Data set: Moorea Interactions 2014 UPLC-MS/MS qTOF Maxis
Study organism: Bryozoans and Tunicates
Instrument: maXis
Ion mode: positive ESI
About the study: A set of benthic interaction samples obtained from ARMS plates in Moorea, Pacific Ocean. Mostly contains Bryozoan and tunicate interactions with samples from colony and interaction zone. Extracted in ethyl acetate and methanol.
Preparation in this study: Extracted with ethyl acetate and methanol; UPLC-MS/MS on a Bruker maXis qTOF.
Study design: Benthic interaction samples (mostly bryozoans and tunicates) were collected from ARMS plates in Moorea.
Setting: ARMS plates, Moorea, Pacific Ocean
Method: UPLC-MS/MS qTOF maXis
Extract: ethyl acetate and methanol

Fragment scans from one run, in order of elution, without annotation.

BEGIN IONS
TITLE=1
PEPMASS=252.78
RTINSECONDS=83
218.78 999
234.78 723
235.78 640
198.78 519
149.33 416
144.34 384
135.97 365
236.78 340
165.78 333
173.81 333
221.54 333
103.07 320
216.78 314
122.97 307
70.40 295
186.97 295
199.79 295
217.79 288
154.26 282
213.77 282
174.84 275
76.15 263
END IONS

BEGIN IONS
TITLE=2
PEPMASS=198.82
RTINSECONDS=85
156.85 999
138.85 716
174.85 687
176.85 687
140.86 583
116.85 549
158.85 485
134.84 479
122.86 473
194.85 399
143.85 335
159.86 329
142.84 318
150.85 312
152.84 312
168.85 294
139.85 289
194.78 283
104.88 260
56.57 248
131.35 248
122.62 243
END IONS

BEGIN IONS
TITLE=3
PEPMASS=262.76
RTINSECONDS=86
198.79 999
230.76 682
244.76 460
252.67 444
234.79 420
179.80 404
143.84 396
216.79 396
234.75 389
236.78 389
160.88 373
146.98 357
174.79 357
224.77 349
223.78 341
232.79 341
245.76 341
134.85 333
164.81 333
198.29 333
198.81 333
182.28 325
END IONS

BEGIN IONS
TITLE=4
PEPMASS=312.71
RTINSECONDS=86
294.70 999
296.71 699
294.74 645
218.94 545
221.83 509
251.73 463
263.22 454
278.74 418
186.79 390
260.72 390
295.70 390
223.28 372
260.74 372
312.70 354
276.71 345
302.97 345
290.69 336
104.97 318
260.73 318
256.72 309
74.16 272
143.98 272
END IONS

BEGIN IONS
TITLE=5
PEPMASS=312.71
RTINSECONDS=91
278.71 999
276.71 805
296.71 805
266.75 611
242.75 592
294.70 527
312.71 518
216.74 481
273.59 472
299.69 462
167.33 453
216.54 426
237.71 426
270.22 426
215.73 416
233.95 416
234.77 416
135.85 398
303.63 389
138.03 361
152.88 361
155.01 361
END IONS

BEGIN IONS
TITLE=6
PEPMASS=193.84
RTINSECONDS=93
116.85 999
152.84 610
124.93 337
136.88 302
163.84 290
157.84 279
134.85 273
129.80 256
146.87 250
97.92 232
143.88 226
136.84 209
45.43 192
108.00 180
120.21 168
154.82 168
104.90 139
END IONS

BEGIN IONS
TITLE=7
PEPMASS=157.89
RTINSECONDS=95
133.88 999
88.89 666
106.89 627
98.39 588
134.85 483
115.88 372
124.88 366
151.88 366
134.38 359
125.89 353
97.89 340
116.39 327
100.23 313
152.84 300
118.84 268
143.39 268
120.85 248
99.87 222
116.89 215
134.03 209
138.86 202
143.88 118
END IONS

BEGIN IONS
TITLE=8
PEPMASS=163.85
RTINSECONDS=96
133.88 999
142.88 980
115.89 402
134.38 339
143.88 339
134.88 333
125.96 327
122.77 314
125.38 314
115.93 302
116.85 270
124.89 270
84.90 264
163.84 264
113.92 258
119.46 245
87.00 239
152.84 239
97.89 232
107.43 88
END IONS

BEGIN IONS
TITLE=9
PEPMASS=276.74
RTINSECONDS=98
134.85 999
234.79 596
54.42 435
230.77 435
116.86 419
135.85 411
158.86 403
242.74 403
173.51 395
100.87 379
216.79 354
152.85 346
198.79 330
272.69 306
148.91 290
212.31 290
248.76 290
194.77 282
232.77 274
200.79 266
136.85 258
217.79 258
END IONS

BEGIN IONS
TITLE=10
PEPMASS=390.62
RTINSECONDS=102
148.92 999
309.69 670
333.17 627
149.92 595
352.65 500
309.64 478
346.65 468
366.99 468
369.98 457
290.69 446
152.84 436
343.13 436
178.99 425
182.59 425
212.77 414
266.77 404
333.01 404
354.62 404
370.61 404
388.99 393
332.96 383
348.64 383
END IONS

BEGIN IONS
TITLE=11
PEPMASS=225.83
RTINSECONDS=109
174.86 999
138.86 757
156.87 737
166.84 689
123.00 601
120.87 592
174.32 543
140.88 534
122.88 485
155.81 485
133.90 475
182.80 475
101.89 466
157.86 427
136.65 407
148.84 398
126.61 378
162.82 369
205.93 359
116.84 330
184.86 320
184.83 291
END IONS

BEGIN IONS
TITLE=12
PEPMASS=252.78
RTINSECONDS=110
234.78 999
198.79 983
169.69 560
235.77 443
216.78 418
235.78 333
122.88 268
218.78 264
174.86 248
173.81 244
156.24 240
196.77 227
141.87 223
156.86 219
200.81 215
237.77 215
161.38 207
185.80 195
199.78 191
217.79 191
83.68 187
75.95 183
END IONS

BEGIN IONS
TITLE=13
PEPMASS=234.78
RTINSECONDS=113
234.78 999
168.81 682
200.78 617
198.79 536
135.26 439
173.34 439
180.81 398
180.85 382
185.51 374
123.88 366
140.32 357
214.75 357
134.85 349
162.86 349
208.77 349
97.90 341
130.94 341
216.78 341
218.79 325
148.84 317
161.79 317
217.79 317
END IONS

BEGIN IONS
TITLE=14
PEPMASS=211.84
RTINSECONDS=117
124.88 999
97.89 834
115.89 677
163.84 582
150.86 472
45.69 448
106.89 440
188.84 440
76.59 425
176.77 417
133.88 409
134.38 401
173.35 393
122.88 378
172.85 378
138.86 370
134.85 362
168.80 362
118.85 354
156.85 354
104.88 346
177.86 338
END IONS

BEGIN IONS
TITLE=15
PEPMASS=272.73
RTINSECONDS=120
230.76 999
248.77 691
185.77 638
228.77 574
135.92 563
187.33 489
216.78 489
130.91 478
194.83 468
190.21 457
160.01 446
146.81 425
210.78 414
136.84 404
156.86 393
234.78 383
121.01 372
236.78 372
199.02 361
200.81 361
132.81 351
216.81 330
END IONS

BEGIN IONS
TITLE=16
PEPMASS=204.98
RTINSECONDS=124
174.88 999
196.80 580
164.86 552
115.89 542
142.88 523
157.86 523
134.88 514
138.87 476
110.90 466
176.95 466
104.89 409
174.85 400
140.86 390
156.86 380
158.87 380
80.72 342
184.83 342
124.88 333
138.89 266
166.84 228
147.91 105
149.28 48
END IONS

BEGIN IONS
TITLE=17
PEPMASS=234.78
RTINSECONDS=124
234.78 999
217.79 581
216.78 436
195.79 388
150.87 351
179.97 315
152.84 309
169.77 285
191.80 285
104.88 260
53.02 254
182.77 248
142.42 242
167.80 242
198.79 242
200.78 242
199.79 236
146.85 230
77.40 224
180.79 224
118.99 218
196.80 218
END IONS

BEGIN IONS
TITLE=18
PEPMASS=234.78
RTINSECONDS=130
234.79 999
212.76 735
198.78 726
180.79 641
110.98 631
115.89 528
173.84 528
134.85 509
140.88 481
211.55 481
205.88 434
142.98 415
154.67 415
230.74 405
120.88 396
181.79 396
200.79 396
130.90 386
127.40 377
167.80 368
216.79 330
218.77 254
END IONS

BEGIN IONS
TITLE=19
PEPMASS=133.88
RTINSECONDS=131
133.89 999
115.89 678
88.89 435
97.89 400
124.88 385
58.73 350
116.85 321
117.81 300
60.95 293
89.89 228
122.85 207
121.00 136
107.38 93
125.90 86
106.89 78
126.61 78
END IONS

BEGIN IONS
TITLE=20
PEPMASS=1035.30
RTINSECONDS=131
114.95 999
943.32 878
943.33 702
914.48 549
803.69 450
909.00 450
744.36 406
555.41 395
887.97 384
944.36 373
281.44 362
451.46 351
816.05 340
94.19 318
858.10 318
914.55 285
945.39 285
834.11 263
944.29 241
947.52 209
945.66 154
266.44 132
END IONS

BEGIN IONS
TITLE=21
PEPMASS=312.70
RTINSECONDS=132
276.72 999
260.71 425
312.70 425
254.26 400
294.71 350
313.05 343
174.96 337
228.91 325
156.80 319
131.47 312
263.71 300
206.74 287
250.78 281
265.69 275
244.80 269
226.89 256
104.67 250
240.89 250
163.99 231
245.73 231
295.70 231
218.89 219
END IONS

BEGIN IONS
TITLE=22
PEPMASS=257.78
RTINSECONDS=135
156.86 999
136.85 508
170.84 508
134.85 500
126.01 449
133.88 449
106.89 398
212.77 398
134.18 390
216.80 390
218.78 381
242.79 372
252.79 372
198.79 364
201.79 364
238.76 364
253.77 347
103.01 339
130.91 339
255.77 339
188.44 330
79.12 313
END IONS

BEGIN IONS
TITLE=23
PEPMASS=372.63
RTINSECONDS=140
354.64 999
356.62 896
194.77 577
225.74 504
131.35 494
336.60 494
322.72 474
231.00 443
346.62 443
282.19 412
318.63 412
363.23 401
191.88 391
358.98 391
158.81 319
352.62 309
372.62 288
128.98 237
325.01 165
360.11 134
292.73 124
208.76 62
END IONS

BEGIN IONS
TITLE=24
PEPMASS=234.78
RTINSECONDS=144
234.77 999
216.78 571
200.79 550
198.79 479
116.91 459
129.90 449
198.90 449
98.39 438
168.80 428
180.79 418
218.54 398
106.63 347
194.85 347
188.81 326
97.92 316
217.79 316
162.82 306
164.87 306
216.45 255
89.82 224
160.07 82
51.40 51
END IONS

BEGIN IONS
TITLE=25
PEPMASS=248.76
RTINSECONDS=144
212.77 999
130.53 617
164.81 617
148.91 521
216.78 489
194.04 478
194.77 478
213.79 468
156.66 457
208.81 425
188.93 404
230.76 383
106.56 372
232.80 340
218.79 330
180.83 319
195.76 308
248.83 276
195.69 244
104.27 181
134.94 138
193.60 117
END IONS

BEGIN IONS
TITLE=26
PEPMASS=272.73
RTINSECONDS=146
234.78 999
152.83 503
198.79 433
226.76 401
174.53 362
244.76 354
194.81 346
202.82 338
55.36 322
159.81 291
192.85 291
230.77 291
186.81 275
218.81 268
210.78 252
95.54 244
224.76 236
216.78 189
235.54 173
76.66 47
203.42 39
END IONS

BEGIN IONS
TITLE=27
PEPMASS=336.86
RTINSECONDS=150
256.72 999
314.70 565
59.90 543
196.79 500
254.69 500
297.69 489
312.71 489
258.71 478
328.63 456
240.74 445
277.72 445
274.69 423
286.69 423
299.67 423
294.70 402
316.65 402
269.73 380
276.72 358
313.65 358
214.77 348
308.68 348
134.84 326
END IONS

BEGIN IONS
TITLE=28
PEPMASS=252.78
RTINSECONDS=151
252.77 999
234.78 812
198.79 619
216.78 599
176.77 305
161.02 299
196.76 294
58.83 289
157.84 278
130.90 267
82.16 262
180.80 262
59.42 256
208.81 256
240.26 251
164.81 246
187.16 240
71.63 230
76.38 230
158.81 230
232.79 230
219.30 224
END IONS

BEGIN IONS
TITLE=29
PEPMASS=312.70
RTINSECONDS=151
258.71 999
294.71 945
276.71 675
136.95 612
235.26 585
282.70 585
271.24 540
183.74 495
253.25 441
260.74 441
288.69 441
196.78 432
109.02 414
215.90 414
152.20 405
278.70 396
286.09 396
312.76 387
250.76 378
270.96 378
115.53 351
134.06 351
END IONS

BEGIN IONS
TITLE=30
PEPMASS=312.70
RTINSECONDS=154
276.71 999
203.77 558
85.30 434
203.22 418
278.71 410
291.70 410
215.74 395
133.61 387
165.49 380
262.68 372
111.97 364
244.74 356
294.70 349
176.77 341
258.71 333
261.34 333
272.69 333
93.81 318
164.20 318
293.19 318
135.96 310
227.72 294
END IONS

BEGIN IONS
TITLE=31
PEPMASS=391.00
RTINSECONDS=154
148.92 999
231.27 746
297.74 637
321.65 516
336.63 472
256.78 461
330.99 461
355.65 439
346.62 428
292.14 417
343.18 384
299.64 362
352.78 307
354.64 307
332.90 263
178.96 198
326.15 154
END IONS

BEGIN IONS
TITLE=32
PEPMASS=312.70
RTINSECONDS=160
294.71 999
276.71 674
215.73 523
140.82 444
161.30 404
229.79 380
238.71 341
248.82 309
232.71 301
230.73 293
276.74 293
277.71 285
295.71 270
270.66 262
258.71 254
286.69 238
312.70 222
296.74 214
156.78 206
227.71 206
292.68 206
208.88 190
END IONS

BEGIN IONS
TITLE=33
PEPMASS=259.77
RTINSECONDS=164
234.78 999
208.77 537
252.77 523
216.79 367
254.78 367
182.81 360
136.83 347
195.26 320
165.31 313
198.79 285
236.77 265
252.81 251
176.85 245
194.77 245
218.78 245
117.88 238
194.84 238
201.79 231
200.78 190
236.80 184
230.69 41
END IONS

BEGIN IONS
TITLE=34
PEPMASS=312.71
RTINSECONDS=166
312.70 999
276.71 734
252.73 642
308.38 622
294.71 581
222.77 560
138.40 530
224.73 520
258.71 500
234.79 489
174.77 469
186.76 459
216.23 459
259.71 449
275.70 438
108.98 428
130.91 428
215.73 428
260.73 428
277.70 428
185.77 408
260.70 408
END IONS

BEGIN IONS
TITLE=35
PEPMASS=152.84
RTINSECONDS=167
116.85 999
134.85 472
117.85 390
152.85 381
92.83 318
56.27 309
108.91 218
116.91 164
END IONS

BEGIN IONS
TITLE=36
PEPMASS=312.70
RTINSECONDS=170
294.70 999
85.24 369
292.69 349
312.72 329
102.02 309
276.71 309
130.91 295
271.03 295
196.88 288
274.85 288
269.73 282
164.80 275
290.68 268
214.77 261
99.30 241
278.71 241
214.72 235
260.71 228
277.71 228
264.74 221
192.93 215
295.71 215
END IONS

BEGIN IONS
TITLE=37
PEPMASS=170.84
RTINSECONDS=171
134.85 999
106.88 495
129.97 411
170.85 403
88.89 353
152.85 353
121.98 327
133.88 327
94.70 311
135.84 311
153.84 302
116.85 285
115.21 151
118.85 76
END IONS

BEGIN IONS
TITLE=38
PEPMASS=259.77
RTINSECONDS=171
198.79 999
254.77 766
259.94 466
216.78 406
97.89 398
192.82 390
234.52 353
239.25 338
200.80 323
238.77 323
182.25 315
45.57 308
194.79 300
219.78 300
165.11 293
134.84 285
234.78 278
238.25 263
90.82 255
133.84 255
194.76 255
208.78 255
END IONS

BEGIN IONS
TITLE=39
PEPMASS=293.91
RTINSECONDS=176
135.96 999
110.51 536
260.70 431
276.71 408
104.25 400
158.82 400
199.78 384
142.90 360
118.95 296
152.82 296
152.84 296
269.72 296
228.75 288
119.00 272
236.79 272
144.92 264
218.73 264
269.20 264
136.96 248
115.86 240
228.91 192
129.88 184
END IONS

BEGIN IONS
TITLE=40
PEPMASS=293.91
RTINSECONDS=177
135.96 999
143.39 338
252.32 317
210.80 312
108.98 276
198.92 270
122.95 260
118.95 245
128.98 239
117.72 224
188.26 213
270.88 208
260.82 203
136.97 193
174.95 187
65.40 182
246.76 177
218.79 166
235.89 166
172.89 156
158.81 151
246.73 83
END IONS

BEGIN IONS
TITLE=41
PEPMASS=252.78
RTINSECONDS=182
234.78 999
198.77 541
216.78 497
236.77 368
235.77 335
252.77 324
138.87 301
158.96 301
126.26 273
156.86 273
218.77 273
236.97 273
217.42 262
112.01 257
134.93 251
240.76 251
208.77 246
212.80 246
207.95 223
214.72 218
229.75 218
177.95 212
END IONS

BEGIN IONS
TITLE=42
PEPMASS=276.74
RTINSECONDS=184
234.78 999
216.78 722
230.76 613
224.74 546
234.72 470
113.98 420
239.24 411
198.79 386
235.79 378
270.79 378
110.64 369
134.96 369
152.84 369
106.97 361
119.99 361
248.77 361
194.59 353
227.44 353
198.76 336
233.75 327
99.35 302
199.80 302
END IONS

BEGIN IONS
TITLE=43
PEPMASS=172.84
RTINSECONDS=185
156.85 999
116.85 815
138.85 609
129.91 545
113.86 425
69.12 404
134.38 383
75.14 376
124.88 361
114.34 340
136.85 340
106.91 333
98.39 319
153.85 319
133.88 312
134.86 312
163.84 312
134.84 298
116.89 290
154.84 290
86.63 283
156.87 283
END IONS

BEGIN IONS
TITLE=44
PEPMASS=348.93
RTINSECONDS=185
348.93 999
270.72 328
179.43 278
250.74 272
349.01 262
202.97 247
286.72 247
157.89 242
250.77 237
132.00 232
251.26 232
216.73 227
127.98 207
214.76 207
255.00 207
71.25 197
301.18 197
158.00 192
239.76 192
282.68 192
290.69 192
286.67 182
END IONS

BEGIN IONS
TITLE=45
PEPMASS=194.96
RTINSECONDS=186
138.85 999
134.84 708
174.85 682
73.53 383
133.21 350
148.97 341
156.85 325
154.83 316
129.88 308
116.84 283
113.02 266
130.98 258
152.84 241
153.79 125
125.15 117
END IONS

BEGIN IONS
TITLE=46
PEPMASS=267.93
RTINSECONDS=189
140.04 999
91.85 323
200.79 289
162.82 271
198.81 271
212.82 271
239.76 271
216.79 254
117.91 248
200.86 248
140.07 243
248.79 237
84.86 225
141.05 225
158.90 225
84.68 219
196.80 191
112.91 185
152.84 179
51.45 173
225.91 167
156.91 144
END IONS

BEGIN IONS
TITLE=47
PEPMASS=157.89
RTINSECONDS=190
106.89 999
134.84 851
133.88 823
71.80 555
56.36 518
88.89 518
90.04 518
155.96 453
157.87 444
125.39 435
97.89 426
87.93 416
116.85 398
120.88 389
142.88 342
89.89 314
120.86 314
115.88 305
157.85 296
148.54 240
143.04 148
154.88 148
END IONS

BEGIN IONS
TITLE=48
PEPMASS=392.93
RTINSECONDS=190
392.92 999
148.92 144
66.24 93
187.02 88
286.79 88
297.19 88
179.05 86
303.67 86
336.63 83
154.97 79
279.23 76
344.20 74
154.38 73
299.69 73
328.19 73
354.62 73
306.68 71
337.70 69
216.88 68
390.57 68
139.26 66
254.77 66
END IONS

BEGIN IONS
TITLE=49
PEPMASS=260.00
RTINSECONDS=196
228.76 999
216.77 919
234.79 699
203.76 521
155.81 486
236.77 477
118.86 460
134.91 442
229.78 433
206.68 424
124.88 416
238.78 416
164.85 389
172.49 389
175.94 380
188.82 380
246.76 380
252.77 371
152.84 362
180.93 354
190.53 354
182.80 345
END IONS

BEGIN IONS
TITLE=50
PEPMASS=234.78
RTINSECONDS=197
234.78 999
138.86 795
198.79 693
166.84 652
208.78 601
98.89 591
94.86 479
186.79 479
198.78 469
176.85 449
122.88 438
103.71 418
184.83 418
134.85 408
216.82 398
151.83 367
152.84 357
171.90 357
210.49 336
217.77 326
226.76 326
150.80 316
END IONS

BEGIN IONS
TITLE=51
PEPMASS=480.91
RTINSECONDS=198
480.91 999
373.62 144
294.75 115
374.59 113
266.79 103
296.65 99
159.97 97
339.29 97
342.67 97
253.97 95
436.05 91
291.18 87
334.66 83
343.67 83
354.75 83
257.92 79
352.44 75
420.03 75
183.98 73
381.00 71
415.74 71
275.92 67
END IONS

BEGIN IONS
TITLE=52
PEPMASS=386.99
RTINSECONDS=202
204.98 999
282.68 775
235.25 642
260.73 642
158.89 601
243.24 571
264.95 560
285.69 530
133.00 500
290.69 500
200.00 459
254.74 459
302.66 459
326.95 438
240.75 428
284.02 428
196.94 418
228.74 418
311.74 418
329.65 418
340.62 408
190.92 367
END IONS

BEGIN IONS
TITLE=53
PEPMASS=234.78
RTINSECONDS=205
234.78 999
218.78 855
216.79 690
148.32 577
47.26 494
102.90 494
170.20 494
178.80 484
210.99 484
198.78 474
199.62 474
217.80 474
166.84 453
174.86 443
191.80 433
138.86 422
107.01 402
193.89 402
210.77 402
109.36 360
121.29 350
199.78 319
END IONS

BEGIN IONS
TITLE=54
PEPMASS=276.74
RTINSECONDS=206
234.78 999
170.84 429
63.84 314
236.78 287
198.79 243
226.76 234
236.81 234
273.97 221
166.88 208
216.79 208
228.86 208
183.79 203
148.84 199
89.28 195
233.05 195
199.78 186
154.21 177
162.81 172
160.81 164
160.87 164
209.82 164
252.78 159
END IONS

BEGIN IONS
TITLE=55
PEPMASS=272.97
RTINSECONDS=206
234.78 999
128.89 530
241.43 443
216.79 426
219.79 391
181.96 382
158.81 374
191.80 348
208.78 348
236.79 339
135.90 330
140.81 330
186.79 321
214.52 304
196.72 287
198.79 287
272.68 287
134.85 261
174.77 261
130.91 243
180.83 217
168.93 209
END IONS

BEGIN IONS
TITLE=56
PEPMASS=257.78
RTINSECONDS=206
216.77 999
198.77 877
234.77 867
173.81 537
235.77 519
86.06 471
112.99 462
216.79 462
252.78 443
231.76 434
235.26 434
255.77 434
94.53 396
174.83 386
236.87 386
142.29 368
214.80 358
55.21 349
108.01 349
114.83 349
197.90 349
179.85 339
END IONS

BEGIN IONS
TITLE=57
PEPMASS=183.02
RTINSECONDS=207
138.86 999
97.92 691
124.89 654
133.89 598
146.35 514
155.85 514
170.85 504
97.89 476
115.89 476
106.89 467
98.89 458
124.86 458
145.85 439
142.88 430
101.88 420
116.89 411
118.85 411
163.84 411
134.84 364
116.86 355
99.88 345
169.01 345
END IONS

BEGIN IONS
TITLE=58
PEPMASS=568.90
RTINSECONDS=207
568.91 999
410.52 113
465.09 109
404.50 107
133.90 94
442.62 92
395.80 88
348.84 86
226.94 84
303.79 84
375.60 84
446.54 84
568.71 84
543.59 82
283.93 78
568.98 78
387.25 76
425.48 71
550.38 71
141.36 69
294.88 69
408.55 69
END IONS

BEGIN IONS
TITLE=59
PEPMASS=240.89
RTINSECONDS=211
142.97 999
189.32 541
207.79 541
197.30 523
174.86 467
186.76 458
101.87 448
201.80 439
216.82 439
136.85 430
152.85 401
125.95 392
132.94 392
184.85 364
194.77 364
156.87 355
206.84 345
138.86 336
172.76 327
220.77 299
180.88 280
197.77 271
END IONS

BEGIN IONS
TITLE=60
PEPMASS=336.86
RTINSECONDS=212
258.71 999
109.03 443
134.92 443
270.68 443
249.73 426
312.70 391
200.78 374
252.71 365
100.00 356
177.99 339
231.73 339
239.70 339
278.70 339
291.19 339
256.90 321
269.73 313
255.19 304
193.16 295
262.72 295
320.45 278
223.97 269
286.70 269
END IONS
